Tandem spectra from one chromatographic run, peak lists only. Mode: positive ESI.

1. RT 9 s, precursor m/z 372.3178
n	m/e	int
1	73.047	46
2	74.049	26
3	129.056	7
4	134.017	9
5	147.060	10
6	174.986	4
7	205.013	7
8	206.018	9
9	223.929	7
10	223.938	7
11	248.990	10
12	249.985	38
13	250.962	30
14	251.961	76
15	266.024	18
16	266.999	82
17	267.996	100
18	268.989	8
19	269.976	24
20	281.053	16
21	282.051	36
22	282.065	5
23	356.073	95

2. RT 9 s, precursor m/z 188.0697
n	m/e	int
1	56.947	10
2	78.046	4
3	84.080	47
4	102.038	49
5	128.044	20
6	128.053	15
7	129.053	30
8	129.061	10
9	156.042	25
10	170.123	40
11	188.070	100

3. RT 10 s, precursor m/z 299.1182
n	m/e	int
1	73.050	6
2	84.964	9
3	190.995	21
4	192.999	21
5	204.996	24
6	207.021	43
7	248.994	26
8	250.980	24
9	250.995	10
10	255.082	16
11	265.014	21
12	267.011	46
13	283.049	100
14	284.101	61
15	299.117	34

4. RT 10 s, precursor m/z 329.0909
n	m/e	int
1	80.975	10
2	98.984	37
3	174.982	17
4	229.079	5
5	230.079	2
6	246.860	5
7	257.072	8
8	286.075	38
9	313.104	8
10	329.091	100

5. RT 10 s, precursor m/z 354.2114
n	m/e	int
1	70.068	16
2	88.075	35
3	176.131	100

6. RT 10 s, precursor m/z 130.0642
n	m/e	int
1	50.018	3
2	51.026	17
3	51.031	3
4	55.937	4
5	56.052	7
6	56.967	4
7	60.985	12
8	70.945	5
9	72.940	5
10	75.946	7
11	77.041	40
12	84.046	23
13	84.080	2
14	84.957	3
15	88.909	7
16	103.058	8
17	130.065	100

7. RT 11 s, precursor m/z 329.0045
n	m/e	int
1	80.978	21
2	98.986	100
3	229.077	17
4	256.061	5
5	286.067	98
6	314.066	5

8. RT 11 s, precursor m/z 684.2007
n	m/e	int
1	73.045	4
2	207.024	11
3	207.034	42
4	221.073	11
5	341.017	100
6	355.066	36
7	400.986	25
8	429.075	86
9	684.205	63

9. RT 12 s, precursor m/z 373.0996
n	m/e	int
1	73.050	28
2	133.017	8
3	180.950	9
4	192.998	5
5	209.026	9
6	224.925	7
7	224.955	7
8	250.997	10
9	251.958	13
10	252.970	34
11	267.007	23
12	268.008	19
13	268.997	100
14	283.052	33
15	357.051	23
16	357.070	51

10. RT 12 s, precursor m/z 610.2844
n	m/e	int
1	73.050	3
2	147.069	2
3	174.091	5
4	175.086	1
5	175.098	2
6	192.109	2
7	195.057	1
8	195.066	9
9	196.065	4
10	196.080	1
11	204.106	1
12	207.026	2
13	221.080	2
14	221.088	1
15	266.998	5
16	281.051	9
17	355.070	15
18	365.176	4
19	369.187	3
20	384.954	1
21	397.197	1
22	397.215	2
23	398.207	4
24	398.234	2
25	400.985	2
26	415.028	3
27	449.192	3
28	610.279	100

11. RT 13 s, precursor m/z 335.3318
n	m/e	int
1	56.971	16
2	57.072	31
3	69.071	22
4	84.960	70
5	93.073	10
6	98.972	16
7	121.034	12
8	140.921	19
9	149.024	100
10	153.126	39
11	159.119	20
12	173.865	21
13	174.875	7
14	186.928	14
15	209.193	23
16	220.064	31

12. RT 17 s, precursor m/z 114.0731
n	m/e	int
1	55.057	4
2	55.938	28
3	71.931	4
4	72.939	100
5	73.048	10

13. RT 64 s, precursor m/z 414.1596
n	m/e	int
1	57.036	11
2	85.028	18
3	97.027	58
4	133.049	85
5	166.080	51
6	193.049	55
7	211.059	100
8	229.069	60
9	247.067	93

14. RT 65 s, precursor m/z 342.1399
n	m/e	int
1	55.020	12
2	57.035	13
3	69.034	28
4	77.041	14
5	81.036	21
6	84.083	11
7	85.029	89
8	97.027	23
9	99.048	18
10	109.030	29
11	127.010	13
12	127.040	56
13	145.048	100
14	152.065	19
15	153.057	61
16	163.055	23
17	163.063	38
18	165.065	36
19	166.067	76
20	216.094	23
21	225.068	24
22	229.038	9
23	229.088	54
24	230.049	36
25	243.081	25
26	252.045	13
27	255.127	9
28	301.138	75

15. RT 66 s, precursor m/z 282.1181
n	m/e	int
1	57.037	22
2	73.030	51
3	85.050	26
4	110.071	46
5	132.068	20
6	133.042	46
7	134.092	18
8	139.036	19
9	149.020	29
10	150.069	15
11	150.102	29
12	151.024	32
13	152.029	24
14	152.965	15
15	194.098	11
16	203.049	23
17	204.087	34
18	207.034	11
19	216.088	58
20	218.093	18
21	223.062	41
22	232.075	18
23	246.087	25
24	247.083	25
25	249.987	100
26	265.171	13
27	266.014	35
28	266.030	39

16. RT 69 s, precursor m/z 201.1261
n	m/e	int
1	55.057	4
2	56.947	12
3	64.974	23
4	68.984	14
5	70.068	35
6	72.939	8
7	80.968	14
8	82.982	16
9	84.087	11
10	84.961	11
11	86.096	7
12	97.968	21
13	100.966	6
14	108.964	100
15	110.069	8
16	126.972	15
17	128.069	9
18	138.972	42
19	141.957	7
20	182.961	26

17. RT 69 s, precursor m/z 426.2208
n	m/e	int
1	110.070	8
2	178.949	28
3	180.948	41
4	182.964	10
5	196.950	13
6	220.937	18
7	222.935	23
8	223.942	11
9	224.935	30
10	224.947	46
11	242.944	19
12	270.933	10
13	279.226	8
14	289.163	21
15	294.940	10
16	338.920	100
17	384.912	12

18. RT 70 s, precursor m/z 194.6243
n	m/e	int
1	60.055	13
2	68.981	7
3	69.986	21
4	70.067	100
5	70.980	14
6	70.986	7
7	77.041	33
8	84.084	23
9	84.959	38
10	84.966	8
11	95.062	4
12	107.045	36
13	107.053	32
14	109.045	54
15	135.039	34
16	135.054	5
17	153.037	15

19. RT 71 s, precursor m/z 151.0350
n	m/e	int
1	66.021	38
2	68.984	100
3	82.015	9
4	86.995	6
5	110.009	21

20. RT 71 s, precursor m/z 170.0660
n	m/e	int
1	66.021	13
2	68.984	100
3	86.994	23
4	110.008	12

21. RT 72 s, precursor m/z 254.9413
n	m/e	int
1	55.949	9
2	64.974	5
3	80.972	5
4	84.961	9
5	95.926	8
6	95.931	7
7	108.962	13
8	138.969	10
9	139.916	100
10	146.921	5
11	157.923	18
12	160.920	12
13	169.927	30
14	178.956	5
15	181.945	8
16	182.963	19
17	188.916	6
18	189.925	12
19	190.916	8
20	195.948	7
21	198.931	9
22	200.974	7
23	204.892	8
24	206.889	5
25	208.931	9
26	213.908	8
27	213.921	19
28	222.889	10

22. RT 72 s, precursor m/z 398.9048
n	m/e	int
1	84.958	20
2	138.975	31
3	140.974	21
4	166.934	50
5	170.935	23
6	178.947	84
7	179.955	23
8	182.954	47
9	182.965	70
10	190.929	18
11	194.927	72
12	194.946	42
13	198.950	18
14	204.884	19
15	222.937	100
16	224.948	26
17	238.920	50
18	240.952	87
19	255.905	28
20	269.878	25
21	302.894	98
22	306.845	23
23	306.880	23
24	320.893	74
25	326.837	24
26	352.904	24
27	365.799	33
28	366.821	33

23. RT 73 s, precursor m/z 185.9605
n	m/e	int
1	55.951	5
2	55.963	7
3	68.983	10
4	71.955	11
5	80.969	6
6	84.960	100
7	96.948	8
8	98.990	4
9	123.079	9
10	125.988	5
11	144.926	18
12	145.937	9
13	157.924	5
14	160.920	23
15	161.927	5
16	163.919	5
17	176.905	14

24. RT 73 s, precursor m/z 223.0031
n	m/e	int
1	68.986	16
2	70.068	27
3	80.970	16
4	82.014	11
5	82.967	10
6	84.960	54
7	103.947	10
8	118.998	10
9	138.970	9
10	140.077	11
11	142.921	21
12	144.923	19
13	158.900	28
14	159.897	20
15	160.907	88
16	160.924	32
17	160.936	13
18	161.918	18
19	162.923	20
20	163.957	10
21	176.900	46
22	178.931	13
23	188.913	28
24	189.916	13
25	190.914	15
26	191.001	100
27	204.893	31
28	207.030	90

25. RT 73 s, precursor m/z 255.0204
n	m/e	int
1	68.986	22
2	84.962	41
3	102.940	16
4	108.963	26
5	110.959	15
6	120.953	18
7	139.916	100
8	144.928	36
9	146.924	44
10	156.968	19
11	157.928	13
12	160.910	33
13	160.927	28
14	162.915	37
15	169.928	32
16	176.893	19
17	178.951	28
18	182.961	36
19	184.921	25
20	188.913	27
21	190.915	17
22	190.928	14
23	200.908	12
24	201.912	15
25	206.899	12
26	222.884	15
27	224.893	33
28	228.908	13

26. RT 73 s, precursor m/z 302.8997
n	m/e	int
1	84.960	40
2	108.963	44
3	110.961	18
4	138.972	36
5	140.973	22
6	144.926	18
7	160.901	17
8	160.918	27
9	176.888	31
10	176.901	17
11	178.950	18
12	180.964	20
13	182.907	41
14	182.963	89
15	184.961	29
16	188.908	16
17	188.923	16
18	200.911	15
19	201.912	22
20	220.875	41
21	222.944	100
22	226.886	16
23	242.886	20
24	256.848	15
25	262.877	41
26	265.871	22
27	281.851	21
28	282.853	18

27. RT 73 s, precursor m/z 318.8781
n	m/e	int
1	68.983	13
2	84.960	41
3	110.959	13
4	144.926	19
5	146.926	51
6	154.962	18
7	155.971	21
8	156.965	89
9	160.907	32
10	174.869	17
11	184.957	17
12	188.919	28
13	190.919	100
14	192.879	13
15	194.928	16
16	200.882	15
17	204.897	23
18	236.917	27
19	236.930	25
20	240.897	29
21	241.888	12
22	242.872	12
23	244.873	18
24	252.863	20
25	302.847	14
26	305.857	17
27	306.849	14
28	308.855	20

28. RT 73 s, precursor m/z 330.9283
n	m/e	int
1	84.961	100
2	104.942	41
3	122.949	54
4	144.929	53
5	160.910	59
6	160.929	29
7	162.907	27
8	164.982	38
9	176.979	39
10	178.976	56
11	182.961	74
12	188.913	81
13	201.908	24
14	218.918	25
15	219.928	25
16	220.875	25
17	224.939	25
18	228.902	25
19	228.982	45
20	238.867	39
21	240.864	33
22	250.890	47
23	259.875	34
24	262.860	41
25	264.888	34
26	271.903	28
27	304.839	44
28	324.836	45

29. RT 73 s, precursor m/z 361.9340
n	m/e	int
1	84.960	29
2	158.899	20
3	160.908	16
4	172.926	19
5	176.909	37
6	178.953	38
7	182.962	17
8	188.911	13
9	192.880	18
10	194.944	18
11	204.901	32
12	222.938	66
13	228.917	13
14	230.903	13
15	240.881	13
16	256.865	100
17	256.892	17
18	268.892	10
19	274.877	11
20	276.847	14
21	297.899	18
22	302.844	15
23	302.879	11
24	302.902	52
25	304.836	15
26	306.851	19
27	324.839	11
28	344.858	12

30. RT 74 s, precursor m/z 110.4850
n	m/e	int
1	62.965	5
2	66.020	8
3	68.983	100
4	69.985	15
5	102.942	38

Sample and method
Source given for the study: vinegar
Acquired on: Agilent 5977B,  TripleTOF5600
Material: commercial vinegar
Dataset: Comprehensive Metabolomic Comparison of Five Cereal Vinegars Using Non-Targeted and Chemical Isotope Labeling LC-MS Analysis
